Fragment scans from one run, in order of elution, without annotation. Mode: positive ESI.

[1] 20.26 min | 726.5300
      Mass  Intensity
---------------------
  365.2569        100
  364.2684         84
  366.2556         50
  362.2831         32
  708.5596         26
  363.3203         21
  361.3143         19
  707.5645          9
  585.4907          4

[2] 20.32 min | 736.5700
      Mass  Intensity
---------------------
  184.0731        100
  185.0768         23
  186.0775         11
  124.9997          3

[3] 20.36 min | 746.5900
      Mass  Intensity
---------------------
  184.0304        100
  185.0504         29
  703.4898         29
  186.0439          9
  605.5838          6
  386.2725          2
  623.6052          2

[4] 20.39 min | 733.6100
      Mass  Intensity
---------------------
  184.0731        100
  185.0767         26
  186.0775         10

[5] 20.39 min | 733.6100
      Mass  Intensity
---------------------
  184.0576        100
  185.0529         40
  715.6750         18
  186.0225         13

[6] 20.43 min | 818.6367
      Mass  Intensity
---------------------
  760.5899        100
  759.6071         16
  184.1286         14
  758.8298          3
  526.3568          3

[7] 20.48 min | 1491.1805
      Mass  Intensity
---------------------
  943.5444        100
  760.5532         74
  731.5635         53
  774.5472          9
  745.6406          3

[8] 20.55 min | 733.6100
      Mass  Intensity
---------------------
  184.0640        100
  185.0597         31
  715.6165         19
  186.0844          9

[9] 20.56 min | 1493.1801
      Mass  Intensity
---------------------
  944.7037        100
  945.7449         87
  761.6712         84
  732.6770         52
  762.7289         49
  943.7291         43
  760.6631         42
  731.7429         36
  733.6662         34
  775.7032         10
  774.6832          5
  776.7192          4
 1434.3386          3
  746.8562          3
  916.8289          3
  747.7393          3
  885.6736          3
  714.7542          2

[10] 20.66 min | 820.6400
      Mass  Intensity
---------------------
  184.0209        100
  761.5256         84
  762.6736         25
  637.5115         16
  782.6755          5
  534.3336          2

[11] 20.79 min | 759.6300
      Mass  Intensity
---------------------
  184.1070        100
  185.0743         31
  741.7271         17
  186.1346          9

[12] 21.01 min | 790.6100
      Mass  Intensity
---------------------
  184.0732        100
  186.0777         42
  185.0769         42
  187.0811          9
  124.9997          4

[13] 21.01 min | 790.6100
      Mass  Intensity
---------------------
  184.0848        100
  185.0711         42
  186.0769         40
  187.1245          7

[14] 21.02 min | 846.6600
      Mass  Intensity
---------------------
  788.6667        100
  184.0508         56
  808.7061         17
  787.6505         16
  809.6699          5
  786.7740          2
  663.7618          2
  828.7791          2

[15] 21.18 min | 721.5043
      Mass  Intensity
---------------------
  184.0296        100
  280.3333         38
  597.2086         32
  184.8852         17
  595.3454          8
  703.3558          4

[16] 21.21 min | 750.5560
      Mass  Intensity
---------------------
  551.3281        100
  607.3909         68
  495.2657         56
  184.0730         55
  663.4533         17
  185.0768         11
  146.9816          7
  626.5255          4
  439.2004          2

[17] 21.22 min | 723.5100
      Mass  Intensity
---------------------
  664.4999        100
  663.4580         40
  599.5848         14
  608.5246          8
  184.1703          6
  185.0647          4
  705.8100          4
  598.6021          3
  607.3102          3

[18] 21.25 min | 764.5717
      Mass  Intensity
---------------------
  102.1274        100
  387.2893         52
  184.0732         13
  378.2762         11
  361.2736          6
  280.3003          5
  119.0853          4
   93.0695          4
   95.0853          3
  121.1011          3
  133.1009          3
  105.0698          3
  107.0852          3
   91.0539          3
  131.0852          2
  343.1936          2
  147.1166          2

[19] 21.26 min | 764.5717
      Mass  Intensity
---------------------
  378.2902        100
  387.3105         42
  404.3262         31
  746.6198         17
  361.2900          7
  623.6209          6
  280.3447          3
  184.0740          2

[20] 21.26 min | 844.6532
      Mass  Intensity
---------------------
  785.6160        100
  786.6837         69
  184.0775         28
  659.7099         22
  784.7755          9
  661.5791          6
  752.7549          5
  550.4495          5
  686.6072          3
  703.6572          3
  502.3575          3
  760.5911          3
  812.7779          2

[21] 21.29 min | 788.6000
      Mass  Intensity
---------------------
  184.0064        100
  185.0237         20
  788.6014         11
  186.0575          5

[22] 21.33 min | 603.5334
      Mass  Intensity
---------------------
  603.5275        100
  319.2133         58
  263.1621         52
  267.2001         27
  529.5178         17
  245.2135         14
  249.1901         10
  163.1288         10
  175.1267          8
  161.1963          7
  547.4866          7
  149.1288          6
  177.1162          6
  147.0667          6
  189.0604          5
  301.2422          5
  132.9981          5
  135.1104          4
  137.1434          4
  199.1155          4
  341.3151          4
  165.1316          4
  191.1793          3
  262.2666          3
  193.1740          3
  265.2773          3
  511.6069          3
  585.5928          3

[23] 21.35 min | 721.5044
      Mass  Intensity
---------------------
  184.0730        100
  185.0768         28
  186.0776         16
  124.9998          2

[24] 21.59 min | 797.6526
      Mass  Intensity
---------------------
  184.0772        100
  755.5225         48
  780.6732         11
  185.0698         11
  657.6440          9
  779.6916          6
  738.5732          5
  675.6683          4
  414.2430          3
  739.6788          3
  505.2435          2

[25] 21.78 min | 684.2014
      Mass  Intensity
---------------------
  359.0282        100
  341.0179         96
  355.0698         66
  221.0844         49
  149.0448         37
  225.0428         34
  429.0887         31
  285.0094         26
  239.0949         19
  299.0617         18
  281.0510         17
  400.9849         17
  266.2842         15
  475.0027          7
  223.0637          7
  167.0557          7
  266.9993          6
  418.9958          6
  147.0654          6
  207.0326          5
  415.0349          4
  324.9863          3
  295.1035          3
  209.0127          3
  292.3014          2

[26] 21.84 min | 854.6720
      Mass  Intensity
---------------------
  796.6626        100
  795.6579         27
  520.4383         15
  794.5641         13
  769.6442          9
  836.7319          7
  753.8142          7
  822.6376          6
  815.2503          5
  494.5241          4
  184.1280          3
  818.7380          3
  770.9630          3
  671.5261          3
  723.7563          3
  751.6201          3
  574.4122          3
  772.7473          2
  655.9332          2

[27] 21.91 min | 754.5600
      Mass  Intensity
---------------------
  393.3298        100
  392.3525         72
  394.3159         57
  736.6171         28
  362.3200         25
  363.3083         16
  361.3244         16
  735.6444          5
  613.6758          3

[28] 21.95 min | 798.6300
      Mass  Intensity
---------------------
  184.0007        100
  184.9867         14
  186.0330          4

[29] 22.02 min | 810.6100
      Mass  Intensity
---------------------
  184.0732        100
  627.5299         39
  146.9817         36
  751.5206         24
  605.5497         19
  810.5983         15
  626.5756         14
  750.5693         13
  361.2737          5
  625.5713          4
  185.0770          2
  124.9997          2

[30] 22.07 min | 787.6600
      Mass  Intensity
---------------------
  184.0636        100
  769.6522         25
  185.0761         24
  186.1679          7
  768.8855          2
  729.6548          2

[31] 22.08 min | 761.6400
      Mass  Intensity
---------------------
  184.1179        100
  185.1168         28
  743.7711         18
  186.1341         11

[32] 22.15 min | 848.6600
      Mass  Intensity
---------------------
  184.0202        100
  790.6829         38
  789.6144         12
  415.2317          3
  562.4018          3
  810.6205          2
  665.6050          2

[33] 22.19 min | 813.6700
      Mass  Intensity
---------------------
  184.0742        100
  185.0840         20
  794.7025         18
  753.5771         16
  795.7252          9
  186.0950          4
  754.5612          4
  752.6349          3
  629.5554          2

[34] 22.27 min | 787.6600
      Mass  Intensity
---------------------
  183.9996        100
  185.0515         21
  769.6177         17
  186.0705          6

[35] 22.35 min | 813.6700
      Mass  Intensity
---------------------
  184.0586        100
  185.0610         24
  795.7396         23
  186.1147         10
  794.7454          6

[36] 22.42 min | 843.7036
      Mass  Intensity
---------------------
  785.5770        100
  184.0251         67
  825.7378         39
  784.6436         31
  814.8724         26
  660.6211         23
  185.1262         23
  463.4218         23
  813.8904         17
  702.8017         10
  800.5170         10
  812.6612         10
  805.5558          9
  458.3506          9
  658.6195          8
  186.0951          8
  834.4554          7
  268.1635          7
  756.2807          6
  811.6459          6
  760.7319          6
  688.1973          6
  628.7656          5
  797.6630          5
  783.7584          5
  534.3718          5
  497.3137          5
  694.5982          4

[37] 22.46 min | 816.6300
      Mass  Intensity
---------------------
  184.0810        100
  185.0641         26
  186.0695         10
  798.7357          5
  760.5820          3
  773.6224          3
  757.6660          3

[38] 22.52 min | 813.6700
      Mass  Intensity
---------------------
  184.0250        100
  184.9922         25
  795.7527         13
  186.0910         12
  755.6073         10
  754.6742          5
  794.9822          5
  689.6779          3
  753.5887          3
  628.5786          2

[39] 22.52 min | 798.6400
      Mass  Intensity
---------------------
  184.0497        100
  657.6183         34
  739.6699         10
  738.7055          9
  656.6729          4
  184.9014          3
  655.6511          2
  615.6337          2

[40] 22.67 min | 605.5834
      Mass  Intensity
---------------------
  588.5229        100
  570.5585         90
  299.2357         75
  346.3188         70
  569.6271          5
  300.1913          4
  345.3705          3
  586.5850          3

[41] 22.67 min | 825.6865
      Mass  Intensity
---------------------
  184.0277        100
  766.5660         18
  765.6215         13
  807.7451         13
  184.9849          8
  795.5063          2
  642.5558          2

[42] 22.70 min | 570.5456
      Mass  Intensity
---------------------
  272.2836        100
  225.1685         51
  299.2138         44
  254.2756         28
  328.3963         17
  135.0495         11
  271.3149         11
  137.0572          6
  149.1235          6
  123.0829          6
  207.1651          6
  163.1399          4
  172.1929          4
  151.1018          4
  125.0985          4
  121.0945          4
  158.1683          4
  283.2714          3
  327.3993          3
  273.2924          2
  297.3138          2
  226.1847          2
  310.3604          2

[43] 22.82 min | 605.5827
      Mass  Intensity
---------------------
  588.6085        100
  570.5887         80
  299.2843         75
  346.3683         65
  587.7710         26
  264.2839         11
  265.2447          6
  569.6639          4
  300.3110          4
  575.7112          3
  586.9141          3

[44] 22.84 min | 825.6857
      Mass  Intensity
---------------------
  184.0518        100
  807.7111         20
  766.6264         20
  765.6380          3
  185.1257          3

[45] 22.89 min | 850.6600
      Mass  Intensity
---------------------
  184.0732        100
  185.0768         11
  124.9997          4
  186.0775          4

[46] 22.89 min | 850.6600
      Mass  Intensity
---------------------
  184.0161        100
  791.5534         15
  184.9991         11
  790.6382          6
  527.4131          5
  186.0691          4
  528.3842          4
  667.5530          3
  526.4517          2

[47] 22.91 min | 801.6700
      Mass  Intensity
---------------------
  184.0865        100
  185.0714         26
  783.7344         20
  782.7651          6
  186.1253          5

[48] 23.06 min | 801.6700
      Mass  Intensity
---------------------
  184.0649        100
  185.0639         18
  783.7080         16
  782.7740          6
  186.0633          5

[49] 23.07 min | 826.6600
      Mass  Intensity
---------------------
  184.0526        100
  185.0380         23
  186.0719          6
  767.6357          5
  796.4830          4
  797.4299          3

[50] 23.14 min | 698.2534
      Mass  Intensity
---------------------
  221.0844        100
  225.0428         81
  149.0448         56
  239.0949         42
  281.0508         40
  299.0614         36
  295.1031         28
  207.0322         14
  369.1217         11
  167.0554         10
  355.0698          9
  147.0656          9
  209.0116          5
  313.1136          4
  285.0095          3
  227.0219          3
  359.0283          3
  341.0177          2

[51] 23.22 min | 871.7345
      Mass  Intensity
---------------------
  813.5942        100
  787.6422         34
  268.1302         22
  812.6642         17
  688.6666         11
  251.2070          8
  836.7651          5
  601.4333          4
  269.1407          4
  852.6214          3
  250.1686          3
  786.5402          3
  689.5455          3
  837.6196          3
  736.6253          3
  265.0745          2
  853.6972          2

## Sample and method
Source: Homo sapiens
Instrument: LTQ Velos ETD
Sample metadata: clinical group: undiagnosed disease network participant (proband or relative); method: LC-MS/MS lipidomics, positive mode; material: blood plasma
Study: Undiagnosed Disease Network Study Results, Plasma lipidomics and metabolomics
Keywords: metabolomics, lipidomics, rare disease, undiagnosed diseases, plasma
